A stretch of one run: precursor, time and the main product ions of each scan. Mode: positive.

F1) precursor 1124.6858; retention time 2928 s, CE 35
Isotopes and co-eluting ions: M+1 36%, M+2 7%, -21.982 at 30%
<Mz>1106.723 1105.828 1066.626 1065.656 995.599</Mz>
<h>24.5 11.0 100.0 53.2 7.9</h>

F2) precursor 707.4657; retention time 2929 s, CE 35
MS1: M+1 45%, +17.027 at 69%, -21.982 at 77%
<Mz>613.575 595.442 539.715</Mz>
<h>10.3 100.0 8.9</h>

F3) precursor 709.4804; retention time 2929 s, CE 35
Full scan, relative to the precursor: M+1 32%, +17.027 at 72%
<Mz>611.335 597.281 595.717 523.508 505.437 499.325</Mz>
<h>7.5 100.0 6.3 4.1 5.4 5.0</h>

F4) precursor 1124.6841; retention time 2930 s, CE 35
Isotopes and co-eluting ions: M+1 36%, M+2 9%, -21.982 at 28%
<Mz>1106.639 1105.637 1066.630 1065.628 1038.681 995.717</Mz>
<h>27.4 10.6 100.0 46.9 4.6 5.2</h>

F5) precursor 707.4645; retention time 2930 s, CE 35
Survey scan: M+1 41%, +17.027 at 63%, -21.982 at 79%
<Mz>613.442 595.525 573.356</Mz>
<h>4.7 100.0 4.6</h>

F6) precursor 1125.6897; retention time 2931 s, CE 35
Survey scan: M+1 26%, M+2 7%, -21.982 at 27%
<Mz>1107.650 1106.627 1096.656 1067.625 1066.707 1066.069 996.697 995.676</Mz>
<h>21.3 25.9 4.0 79.5 100.0 17.8 5.3 8.3</h>

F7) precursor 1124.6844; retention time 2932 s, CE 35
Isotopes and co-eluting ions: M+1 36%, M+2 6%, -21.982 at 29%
<Mz>1106.737 1105.723 1066.620 1065.691 995.707 994.619</Mz>
<h>23.9 22.0 88.0 100.0 5.9 7.7</h>

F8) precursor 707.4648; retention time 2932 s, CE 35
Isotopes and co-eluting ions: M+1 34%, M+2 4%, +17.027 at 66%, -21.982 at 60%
<Mz>595.547</Mz>
<h>100.0</h>

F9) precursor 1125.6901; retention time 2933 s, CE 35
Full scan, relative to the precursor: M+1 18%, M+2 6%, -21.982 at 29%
<Mz>1107.635 1106.608 1097.684 1067.651 1066.689 1065.994 1039.793 996.667 995.666</Mz>
<h>26.6 26.5 4.1 100.0 93.9 13.5 4.0 6.6 6.3</h>

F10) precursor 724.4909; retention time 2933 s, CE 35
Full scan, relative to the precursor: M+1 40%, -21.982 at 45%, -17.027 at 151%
<Mz>707.421 706.330 705.330 631.395 626.240 612.513 525.327 524.066 478.332 468.526 463.371 457.412 368.338 317.015</Mz>
<h>25.0 99.0 31.3 27.2 47.3 100.0 28.6 35.4 31.8 37.5 26.5 20.3 33.9 48.9</h>

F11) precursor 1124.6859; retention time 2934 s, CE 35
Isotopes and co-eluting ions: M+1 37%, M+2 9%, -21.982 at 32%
<Mz>1106.659 1105.688 1066.652 1065.649 995.578 994.555</Mz>
<h>24.6 23.8 96.9 100.0 8.0 7.1</h>

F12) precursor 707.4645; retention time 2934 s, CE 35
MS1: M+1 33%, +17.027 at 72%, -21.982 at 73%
<Mz>613.658 595.433</Mz>
<h>10.3 100.0</h>

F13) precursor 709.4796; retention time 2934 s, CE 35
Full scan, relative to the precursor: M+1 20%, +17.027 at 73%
<Mz>691.303 638.557 611.516 597.536 596.290 592.370</Mz>
<h>13.3 5.1 6.4 100.0 10.2 6.2</h>

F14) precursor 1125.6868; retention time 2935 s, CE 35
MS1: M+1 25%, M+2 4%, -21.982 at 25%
<Mz>1107.685 1106.644 1067.626 1066.615 996.685 995.556</Mz>
<h>21.5 22.9 73.9 100.0 4.9 8.2</h>

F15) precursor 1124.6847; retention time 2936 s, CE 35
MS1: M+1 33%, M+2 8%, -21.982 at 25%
<Mz>1106.638 1105.712 1066.635 1065.621 995.567</Mz>
<h>22.7 10.3 100.0 40.5 7.0</h>

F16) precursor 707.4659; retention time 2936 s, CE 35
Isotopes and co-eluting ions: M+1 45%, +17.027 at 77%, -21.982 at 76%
<Mz>613.550 595.523</Mz>
<h>6.8 100.0</h>

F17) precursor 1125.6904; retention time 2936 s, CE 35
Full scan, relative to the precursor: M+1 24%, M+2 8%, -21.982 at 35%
<Mz>1107.649 1106.630 1096.729 1067.640 1066.704 1066.101 1038.832 996.591 995.662</Mz>
<h>25.2 27.9 4.4 89.3 100.0 24.6 4.5 5.4 8.7</h>

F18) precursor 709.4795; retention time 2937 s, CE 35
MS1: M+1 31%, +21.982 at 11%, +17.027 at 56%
<Mz>692.424 638.817 620.768 614.816 611.080 597.488 596.695 579.519 510.397 505.340 500.551 486.509 453.455 284.709</Mz>
<h>8.5 7.1 14.1 8.1 9.1 100.0 25.1 12.6 7.3 9.5 8.8 7.2 11.7 9.1</h>

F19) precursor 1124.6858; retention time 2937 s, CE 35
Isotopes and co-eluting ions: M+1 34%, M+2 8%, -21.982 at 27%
<Mz>1106.650 1105.728 1096.644 1066.608 1065.624 995.519 994.520</Mz>
<h>23.6 14.6 4.1 100.0 60.2 7.1 5.5</h>

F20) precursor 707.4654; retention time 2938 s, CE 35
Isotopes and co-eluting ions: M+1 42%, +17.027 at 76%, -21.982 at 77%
<Mz>613.346 595.533 573.586</Mz>
<h>4.8 100.0 4.7</h>

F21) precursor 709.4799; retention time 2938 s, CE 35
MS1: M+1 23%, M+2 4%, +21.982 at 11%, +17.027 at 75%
<Mz>691.720 691.050 638.475 611.631 597.484 596.555 353.177</Mz>
<h>4.1 7.2 4.6 6.9 100.0 5.8 4.4</h>

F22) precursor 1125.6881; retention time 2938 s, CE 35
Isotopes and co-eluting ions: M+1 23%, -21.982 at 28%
<Mz>1107.691 1106.678 1097.674 1067.664 1066.785 1066.049 996.678 995.706</Mz>
<h>24.7 21.3 4.1 82.5 100.0 17.2 7.1 6.5</h>

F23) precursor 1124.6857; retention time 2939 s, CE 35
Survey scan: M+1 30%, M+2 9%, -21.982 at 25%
<Mz>1106.607 1105.656 1066.656 1065.690 1038.756 995.539 994.504</Mz>
<h>27.2 17.9 100.0 77.2 4.5 6.9 6.7</h>

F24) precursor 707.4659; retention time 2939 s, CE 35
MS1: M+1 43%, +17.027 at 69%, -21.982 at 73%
<Mz>689.695 675.668 613.314 595.594 594.922 573.674</Mz>
<h>5.1 4.1 6.3 100.0 16.1 6.8</h>

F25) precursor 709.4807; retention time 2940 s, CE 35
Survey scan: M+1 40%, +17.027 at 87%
<Mz>691.737 638.495 610.771 597.488 596.426 592.422 578.897</Mz>
<h>11.3 7.1 4.4 100.0 46.5 4.7 4.8</h>

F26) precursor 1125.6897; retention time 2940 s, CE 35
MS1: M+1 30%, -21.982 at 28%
<Mz>1107.670 1106.616 1097.765 1067.687 1066.800 1065.858 1039.594 996.593</Mz>
<h>30.3 11.6 4.2 100.0 64.3 6.2 4.6 7.4</h>

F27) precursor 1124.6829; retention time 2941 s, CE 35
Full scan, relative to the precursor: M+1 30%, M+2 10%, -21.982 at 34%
<Mz>1106.654 1105.684 1095.623 1066.665 1065.646 995.693 994.587</Mz>
<h>20.0 23.7 4.1 83.4 100.0 5.8 6.6</h>

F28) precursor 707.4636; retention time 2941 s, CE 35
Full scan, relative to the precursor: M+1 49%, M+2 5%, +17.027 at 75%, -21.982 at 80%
<Mz>613.566 595.450</Mz>
<h>4.8 100.0</h>

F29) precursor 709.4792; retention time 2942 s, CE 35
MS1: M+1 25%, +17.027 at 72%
<Mz>649.658 620.103 611.449 597.473 596.749 592.440 578.337 561.579 541.653 500.272 447.061 327.235</Mz>
<h>4.9 4.7 7.0 100.0 17.6 4.1 4.1 4.2 4.9 8.7 5.0 8.0</h>

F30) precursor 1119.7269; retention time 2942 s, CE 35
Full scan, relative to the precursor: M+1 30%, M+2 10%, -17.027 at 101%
<Mz>1092.578 1091.695 1089.563 1076.854 1075.698 1021.793 1009.524 1008.650 1005.715 985.561 910.727 876.538 737.557 603.018</Mz>
<h>31.9 100.0 23.1 29.6 59.7 13.4 23.7 42.8 22.1 17.8 31.2 17.0 14.9 14.2</h>

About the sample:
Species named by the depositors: Brassica oleracea var. capitata
Acquired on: LTQ-FT (Thermo Fisher Scientific)
Run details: cultivar: Kinkei201gou; tissue: leaf; organism: Brassica oleracea var. capitata
Dataset: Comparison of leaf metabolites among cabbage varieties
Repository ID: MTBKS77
